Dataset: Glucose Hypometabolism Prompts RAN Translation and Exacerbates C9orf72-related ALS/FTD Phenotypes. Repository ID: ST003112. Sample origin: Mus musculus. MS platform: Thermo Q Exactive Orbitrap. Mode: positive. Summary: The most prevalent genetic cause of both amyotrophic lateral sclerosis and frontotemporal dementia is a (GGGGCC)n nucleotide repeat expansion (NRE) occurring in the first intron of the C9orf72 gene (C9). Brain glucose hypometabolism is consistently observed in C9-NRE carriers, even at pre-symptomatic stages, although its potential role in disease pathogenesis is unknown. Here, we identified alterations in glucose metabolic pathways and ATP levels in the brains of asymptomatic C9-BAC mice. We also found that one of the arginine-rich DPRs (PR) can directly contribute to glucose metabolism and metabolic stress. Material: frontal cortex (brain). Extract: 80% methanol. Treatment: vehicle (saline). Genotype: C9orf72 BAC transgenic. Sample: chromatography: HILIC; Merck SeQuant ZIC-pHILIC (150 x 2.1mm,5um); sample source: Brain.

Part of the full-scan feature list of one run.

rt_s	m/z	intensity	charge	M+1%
715	247.128	7.0e5	1	11
718	158.044	2.1e6	-	-
718	132.101	7.4e5	-	-
718	242.076	5.6e5	1	10
719	235.092	7.1e5	1	10
719	195.002	7.0e5	-	-
720	560.077	4.9e5	1	19
721	176.055	2.3e7	1	7
721	134.044	7.7e6	1	5
721	158.044	4.2e6	-	-
721	83.060	2.9e6	-	-
721	104.070	2.2e6	-	-
721	223.074	1.1e6	1	10
721	81.045	7.7e5	-	-
721	220.003	5.3e5	-	-
721	351.102	4.7e5	1	16
722	105.042	1.9e6	1	5
722	88.039	6.5e5	-	-
722	116.034	6.1e5	-	-
722	205.081	5.1e5	1	7
724	198.037	5.0e7	1	7
724	373.084	3.2e6	1	13
724	239.063	2.5e6	1	9
724	214.010	2.0e6	1	7
725	134.044	6.6e6	-	-
725	171.112	2.4e6	1	8
727	81.045	7.5e5	-	-
727	325.042	6.6e5	1	10
727	242.641	4.1e5	2	24
731	233.112	5.2e6	1	10
732	428.035	1.9e6	1	11
733	262.102	4.9e5	1	10
733	160.075	4.5e5	-	-
733	335.072	4.2e5	1	14
734	447.066	1.7e6	1	13
737	175.144	1.1e6	1	8
737	608.087	8.6e5	1	21
738	203.150	4.3e5	1	9
741	349.053	2.5e6	1	10
741	114.066	1.7e6	-	-
741	137.045	7.1e5	1	6
741	151.625	4.6e5	2	15
742	142.026	1.2e6	-	-
743	204.086	5.2e6	1	9
743	134.044	1.2e6	-	-
744	186.075	1.4e6	1	8
744	138.054	6.3e5	1	7
746	144.982	1.5e6	1	4
747	248.052	4.4e5	-	-
748	324.058	8.8e5	1	10
761	103.086	8.8e5	1	5
764	255.096	4.6e5	-	-
766	273.036	7.1e5	1	7
766	219.005	4.3e5	1	7
767	437.132	7.0e5	1	16
774	123.055	1.4e6	-	-
774	427.094	5.4e5	1	16
787	189.159	1.6e7	1	10
787	386.046	4.1e5	-	-
788	364.064	5.0e6	1	10
789	83.060	2.1e6	-	-
792	83.060	2.2e6	-	-
794	83.060	2.0e6	-	-
794	261.036	4.2e5	-	-
796	584.087	6.9e5	1	20
796	278.062	4.2e5	-	-
799	114.091	1.3e6	-	-
808	277.102	1.8e7	1	11
811	83.060	2.0e6	-	-
821	191.138	5.2e5	1	9
823	613.157	8.3e5	1	25
828	156.076	7.0e5	-	-
836	189.134	4.2e5	1	8
840	133.097	6.0e5	1	5
840	238.037	5.5e5	1	8
846	83.060	1.9e6	-	-
848	305.097	1.2e7	1	12
848	327.078	5.2e6	1	12
848	631.168	2.3e6	1	26
848	246.180	2.2e6	1	13
848	148.060	2.1e6	1	5
848	343.052	6.2e5	1	12
853	144.101	2.1e6	1	8
853	171.149	7.5e5	-	-
854	130.159	1.5e6	-	-
857	83.060	1.8e6	-	-
859	161.128	1.8e7	1	7
859	144.101	2.4e6	-	-
860	118.086	1.5e6	1	5
871	338.029	7.0e5	1	8
879	161.128	1.7e6	-	-
898	147.112	1.2e7	1	0
898	130.086	2.2e6	1	6
898	148.116	8.4e5	1	8
918	114.091	1.4e6	-	-
921	164.136	4.8e5	1	3
924	112.087	6.9e5	-	-
927	171.149	7.2e5	-	-
927	81.045	4.4e5	-	-
929	163.132	5.5e6	1	9
931	175.118	5.4e7	1	7
931	180.159	1.5e6	1	9
931	176.116	8.1e5	1	6
980	118.086	1.2e6	-	-
990	114.066	1.1e6	-	-
1020	171.149	6.9e5	-	-
1025	171.149	6.8e5	-	-
1027	105.042	6.4e5	1	5
1043	128.953	4.2e5	-	-
1046	114.091	1.3e6	-	-
1046	158.153	8.7e5	-	-
1051	234.076	5.1e5	-	-
